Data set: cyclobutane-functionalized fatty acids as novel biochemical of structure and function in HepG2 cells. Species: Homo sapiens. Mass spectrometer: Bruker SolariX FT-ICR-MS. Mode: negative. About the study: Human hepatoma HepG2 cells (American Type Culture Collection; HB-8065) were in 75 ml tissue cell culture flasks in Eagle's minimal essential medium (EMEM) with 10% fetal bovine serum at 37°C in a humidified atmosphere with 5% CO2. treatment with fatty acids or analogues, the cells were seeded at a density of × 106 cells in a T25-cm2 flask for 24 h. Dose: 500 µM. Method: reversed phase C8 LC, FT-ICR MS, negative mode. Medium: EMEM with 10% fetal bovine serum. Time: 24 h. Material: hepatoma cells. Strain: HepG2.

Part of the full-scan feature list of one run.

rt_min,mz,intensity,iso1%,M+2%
26.76,1474.015,2.6e5,-,-
26.76,999.705,2.2e5,-,-
26.76,637.576,2.2e5,-,-
26.76,972.707,1.6e5,85,-
26.79,990.678,9.1e5,59,25
26.80,997.716,8.0e5,-,-
26.80,1024.733,3.4e5,-,-
26.80,1008.783,1.5e5,-,-
26.82,856.584,3.9e5,-,-
26.82,804.538,1.6e5,-,-
26.83,854.649,2.9e5,44,-
26.85,998.719,4.9e5,-,-
26.86,1023.729,4.5e5,-,-
26.86,828.635,4.4e5,64,-
26.86,678.590,2.0e5,-,-
26.88,840.554,1.7e5,-,-
26.94,1020.687,6.3e5,92,29
26.94,747.530,1.8e5,-,-
26.95,999.731,8.2e5,-,-
26.98,1025.746,5.0e5,-,-
26.98,919.697,2.2e5,-,-
26.98,829.558,1.9e5,-,-
26.98,1001.687,1.6e5,-,-
27.00,1000.735,6.2e5,51,33
27.00,858.643,3.1e5,-,-
27.00,814.539,3.0e5,-,-
27.01,256.194,3.5e5,-,-
27.01,669.554,2.1e5,40,-
27.01,1007.781,1.8e5,101,-
27.01,871.619,1.7e5,-,-
27.03,1026.749,3.8e5,55,-
27.04,859.648,1.9e5,-,-
27.04,778.546,1.6e5,-,-
27.06,1015.784,4.1e5,67,-
27.06,963.757,2.0e5,72,-
27.09,987.756,3.3e5,69,-
27.09,1004.692,2.8e5,79,-
27.10,794.550,1.0e6,-,-
27.10,925.662,2.0e5,78,-
27.12,692.605,1.5e6,55,13
27.12,256.194,5.5e5,-,-
27.12,990.774,4.4e5,-,-
27.12,1528.053,1.5e5,-,-
27.15,795.554,5.0e5,40,-
27.16,666.590,7.2e5,52,-
27.16,1500.023,2.9e5,-,-
27.18,768.518,9.9e5,-,-
27.18,256.194,7.2e5,-,-
27.18,771.545,3.9e5,-,-
27.18,768.498,2.3e5,-,-
27.18,1013.769,2.2e5,79,-
27.19,1538.043,5.4e5,91,54
27.19,769.558,4.3e5,-,-
27.19,768.508,4.0e5,-,-
27.19,768.564,3.7e5,50,-
27.19,836.520,3.6e5,56,-
27.19,757.540,2.9e5,-,-
27.19,1196.742,2.3e5,52,-
27.19,768.583,1.5e5,-,-
27.21,1034.701,1.3e6,53,19
27.21,842.650,1.6e5,-,-
27.21,1027.760,1.6e5,-,-
27.22,768.536,1.3e7,47,11
27.22,808.403,9.0e5,36,-
27.22,991.786,6.6e5,-,-
27.22,769.522,4.8e5,24,-
27.22,256.529,3.3e5,-,-
27.22,384.286,1.9e5,-,-
27.24,730.523,8.0e5,44,-
27.24,1501.027,2.9e5,-,-
27.24,1018.804,2.4e5,-,-
27.24,769.512,2.2e5,53,-
27.24,831.528,2.1e5,-,-
27.24,1526.042,1.8e5,118,-
27.27,756.537,5.3e5,-,-
27.27,992.790,4.6e5,-,-
27.28,872.659,5.8e5,48,23
27.28,1003.705,1.6e5,-,-
27.30,1472.059,1.5e5,-,-
27.34,989.771,6.6e5,-,-
27.34,706.620,2.5e5,-,-
27.36,802.540,1.4e6,47,-
27.36,800.465,3.7e5,-,-
27.37,1018.707,4.6e5,73,20
27.40,801.468,1.5e5,-,-
27.42,750.511,6.1e5,-,-
27.42,901.665,5.1e5,62,29
27.42,821.568,2.4e5,-,-
27.43,258.858,1.6e5,-,-
27.45,777.529,1.3e6,-,-
27.45,927.679,1.2e6,59,30
27.45,953.692,9.5e5,59,-
27.45,680.605,4.5e5,-,-
27.45,899.649,3.8e5,63,35
27.45,979.707,3.5e5,61,-
27.46,820.565,3.5e5,-,-
27.46,856.665,3.4e5,70,27
27.46,681.609,3.2e5,-,-
27.48,873.634,2.5e5,58,-
27.48,993.745,1.7e5,-,-
27.49,935.727,3.4e5,-,-
27.49,776.507,2.4e5,-,-
27.49,956.692,2.1e5,-,-
27.49,807.575,2.0e5,-,-
27.51,961.741,3.2e5,71,-
27.51,993.793,1.9e5,-,-
27.51,926.667,1.7e5,-,-
27.52,1017.800,3.7e5,-,-
27.53,776.525,2.8e6,-,-
27.53,751.514,2.9e5,-,-
27.53,936.730,2.1e5,-,-
27.53,917.718,1.7e5,-,-
27.58,778.531,3.8e5,-,-
27.58,891.704,2.8e5,55,-
27.59,865.689,2.0e5,51,-
27.64,723.598,1.8e5,48,-
27.65,1404.936,1.5e5,-,-
27.70,695.624,5.8e5,34,-
27.70,893.720,3.9e5,61,-
27.70,782.551,1.5e5,-,-
27.71,720.635,1.5e5,-,-
27.73,836.433,9.3e5,47,-
27.74,694.620,1.4e6,-,-
27.77,776.544,2.0e5,-,-
27.83,955.708,3.5e6,64,30
27.83,981.722,1.7e6,63,35
27.83,929.694,1.3e6,63,26
27.83,828.555,2.8e5,-,-
27.83,318.594,1.9e5,65,-
27.85,239.522,5.3e5,37,-
27.85,932.694,3.6e5,35,-
27.86,1007.736,2.5e5,70,-
27.89,963.757,7.7e5,67,26
27.89,989.771,3.6e5,54,39
27.91,937.743,3.7e5,61,-
27.92,920.737,5.5e5,-,-
27.92,971.761,2.7e5,-,-
27.92,718.481,2.1e5,-,-
27.94,945.748,5.6e5,61,-
27.94,827.083,1.5e5,-,-
27.95,770.552,1.6e6,50,15
27.95,239.521,1.0e6,40,-
27.97,1491.042,1.8e5,-,-
27.97,972.766,1.8e5,-,-
27.98,919.734,7.4e5,-,-
28.00,1476.030,2.4e5,-,-
28.01,744.537,7.0e6,46,12
28.01,248.194,3.8e5,-,-
28.01,1466.039,3.5e5,-,-
28.03,1490.040,2.7e5,-,-
28.03,718.484,2.3e5,66,-
28.03,969.723,1.8e5,65,-
28.03,781.515,1.7e5,-,-
28.03,812.522,1.6e5,48,-
28.04,719.526,8.0e6,25,4
28.04,239.856,4.8e5,-,-
28.04,718.556,2.9e5,-,-
28.06,718.507,1.3e6,47,10
28.06,1622.252,2.3e5,80,-
28.06,1451.020,2.1e5,-,-
28.06,1648.271,1.7e5,-,-
28.06,248.529,1.6e5,-,-
28.07,1438.015,6.9e5,86,46
28.07,1464.033,6.3e5,86,-
28.07,745.558,2.4e5,-,-
28.07,1477.033,2.0e5,-,-
28.09,718.523,1.8e7,-,-
28.09,239.522,1.1e6,45,-
28.09,921.749,8.9e5,-,-
28.09,359.277,2.5e5,46,-
28.10,1450.017,2.5e5,-,-
28.12,1621.247,2.5e5,-,-
28.13,1647.269,1.8e5,-,-
28.16,239.522,9.6e5,-,-
28.16,864.462,8.2e5,55,15
28.16,786.507,2.4e5,-,-
28.18,796.566,2.1e5,-,-
28.18,1403.933,1.7e5,-,-
28.21,983.738,7.8e5,67,33
28.21,957.724,5.0e5,65,37
28.21,1009.752,3.3e5,70,40
28.22,991.786,2.2e5,-,-
28.28,947.763,1.9e6,65,26
28.28,973.777,1.0e6,57,-
28.31,922.752,5.5e5,35,-
28.37,778.556,1.8e5,-,-
28.51,887.709,6.9e6,58,19
28.51,295.924,4.1e5,56,-
28.63,892.492,2.8e5,-,-
28.67,975.792,3.8e5,86,30
28.67,1001.806,2.0e5,62,-
28.67,904.699,1.5e5,-,-
28.69,949.779,3.0e5,82,-
28.70,875.710,2.6e5,-,-
28.72,901.723,2.3e5,61,-
28.72,849.696,1.7e5,-,-
28.75,876.713,1.8e5,-,-
28.82,747.548,4.8e5,46,-
28.84,915.737,1.8e5,-,-
28.84,751.515,1.6e5,-,-
28.96,930.756,2.5e5,-,-
28.96,920.521,2.2e5,64,-
29.00,929.753,3.6e5,-,-
29.02,903.739,5.7e5,72,22
29.05,877.725,4.9e5,53,27
29.11,766.521,1.5e5,-,-
29.22,829.557,1.6e5,-,-
29.30,742.522,2.0e5,-,-
29.30,948.550,1.8e5,90,-
29.31,931.769,3.1e5,47,-
29.34,905.756,1.6e5,92,-
29.46,1227.982,1.9e5,92,-
29.51,1253.995,1.6e5,67,-
29.60,976.581,2.1e5,55,-
29.60,1256.011,1.9e5,-,-
29.61,1229.996,1.6e5,-,-
29.72,830.570,1.7e5,-,-
29.75,1211.953,2.3e5,76,-
29.85,800.465,1.7e5,-,-
29.91,1004.610,1.7e5,-,-
30.05,804.557,2.0e5,-,-
31.21,778.531,2.1e5,-,-
31.39,800.464,1.6e5,-,-
31.59,772.567,1.9e5,-,-
31.74,804.558,2.0e5,-,-
31.92,806.571,1.5e5,-,-
32.23,804.542,1.5e5,-,-
33.65,804.558,1.7e5,-,-
33.68,793.515,2.2e5,-,-
34.06,827.082,1.5e5,-,-
34.74,751.514,2.0e5,-,-
35.39,804.542,1.5e5,-,-
35.61,827.082,1.5e5,-,-
35.76,777.529,7.7e5,-,-
36.01,750.511,3.9e5,-,-
36.74,827.082,1.5e5,-,-
37.34,804.558,1.5e5,-,-
37.98,854.568,1.5e5,-,-
38.25,806.572,1.6e5,-,-
38.92,459.196,1.5e5,-,-
39.34,1421.880,1.6e5,-,-
39.40,1395.867,1.7e5,-,-
40.06,804.559,1.7e5,-,-
40.46,806.572,1.9e5,-,-
41.15,1449.911,1.9e5,-,-
41.36,1423.897,3.2e5,92,44
41.50,870.524,1.5e5,-,-
41.52,1372.877,1.6e5,-,-
41.77,1425.904,1.7e5,-,-
41.77,827.082,1.6e5,-,-
41.83,1398.887,3.2e5,-,-
42.01,1397.884,3.9e5,-,-
42.06,1399.891,2.0e5,-,-
42.09,742.522,1.5e5,-,-
42.16,1371.873,2.3e5,-,-
42.45,1372.876,2.4e5,-,-
42.67,1399.892,1.7e5,-,-
42.79,870.523,1.5e5,-,-
43.76,870.524,1.6e5,-,-
43.79,827.082,1.6e5,-,-
44.27,804.557,1.6e5,-,-
44.52,1451.927,2.9e5,-,-
44.58,870.523,1.7e5,-,-
44.72,827.083,1.8e5,-,-
44.82,1452.931,2.2e5,-,-
44.90,766.521,1.6e5,-,-
44.90,671.068,1.5e5,-,-
45.05,1427.918,2.1e5,-,-
45.33,1453.931,1.6e5,-,-
45.45,1425.912,4.9e5,-,-
45.67,1401.907,2.2e5,-,-
45.73,1400.904,3.5e5,-,-
45.85,1426.915,4.7e5,-,-
45.91,1399.900,4.1e5,-,-
47.88,778.531,1.5e5,-,-
48.68,1426.916,1.6e5,-,-
49.15,1399.900,1.9e5,-,-
49.71,747.548,1.7e5,-,-
49.75,1454.947,1.5e5,-,-
50.35,671.068,1.6e5,-,-
50.96,1454.946,2.0e5,50,-
51.01,1429.934,2.1e5,-,-
51.06,1427.927,4.4e5,-,-
51.08,1453.943,2.3e5,-,-
51.11,1428.930,4.5e5,-,-
51.12,870.523,2.6e5,73,-
51.17,1401.915,2.2e5,83,-
51.18,778.531,3.1e5,-,-
51.18,776.507,1.5e5,-,-
51.24,844.509,3.9e5,50,-
51.26,874.554,1.5e5,-,-
51.27,802.540,1.6e6,52,-
51.27,830.558,2.8e5,-,-
51.29,776.526,2.2e6,48,-
51.29,750.511,6.2e5,-,-
51.32,857.652,2.9e5,-,-
51.32,896.537,2.9e5,-,-
51.35,854.568,7.9e5,-,-
51.35,832.585,4.9e5,-,-
51.35,964.521,1.8e5,-,-
51.36,828.554,2.0e6,48,-
51.38,749.564,3.1e5,-,-
51.39,808.577,1.6e5,-,-
51.39,805.560,1.5e5,-,-
51.41,804.543,2.5e5,-,-
51.47,751.514,3.3e5,-,-
51.50,858.599,2.3e5,-,-
51.50,750.567,1.5e5,-,-
51.54,833.589,2.9e5,-,-
51.54,854.509,1.8e5,-,-
51.56,747.548,2.9e5,56,-
51.57,855.571,4.0e5,-,-
51.59,806.571,8.7e5,51,-
51.59,792.520,3.6e5,-,-
51.60,804.559,2.4e5,-,-
51.63,858.655,1.6e5,-,-
51.68,828.495,2.0e5,-,-
51.72,793.523,2.0e5,-,-
51.72,790.541,1.7e5,-,-
51.95,194.927,2.1e5,-,-
52.71,981.098,1.6e5,-,-
55.41,981.098,1.5e5,-,-
